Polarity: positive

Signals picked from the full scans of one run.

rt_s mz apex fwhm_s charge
405 147.076 3.9e4 10 -
405 1140.654 2.7e4 23 1
405 810.373 1.8e4 16 -
405 380.022 1.4e4 23 -
405 376.090 1.4e4 12 -
405 609.301 1.2e4 21 -
405 981.472 1.1e4 8 2
406 609.291 3.0e4 19 -
406 378.039 2.5e4 27 -
409 266.232 3.7e4 9 -
409 376.042 1.9e4 13 -
409 294.264 1.6e4 18 -
409 610.260 1.4e4 30 -
418 1101.623 1.5e4 26 -
424 171.113 3.7e4 7 -
428 147.076 2.6e4 12 -
428 223.622 1.8e4 16 -
428 188.017 1.4e4 144 -
434 195.087 1.8e4 14 -
436 249.206 3.1e4 11 -
436 382.029 1.7e4 12 -
438 380.022 1.3e4 37 -
440 610.210 1.4e4 48 -
440 198.097 1.3e4 36 -
440 391.283 1.2e4 29 -
442 325.112 2.2e4 10 -
442 381.079 1.9e4 32 -
442 1123.675 1.8e4 31 -
444 294.263 1.8e4 27 -
444 242.086 1.6e4 10 -
444 171.113 1.4e4 16 -
444 360.141 7.6e3 18 -
446 1139.649 3.3e4 43 1
446 188.019 1.3e4 41 -
446 224.185 1.3e4 20 -
448 236.184 3.0e4 22 -
448 223.622 1.4e4 34 -
451 612.207 2.2e4 30 -
451 198.185 1.2e4 66 -
451 1118.643 1.1e4 25 -
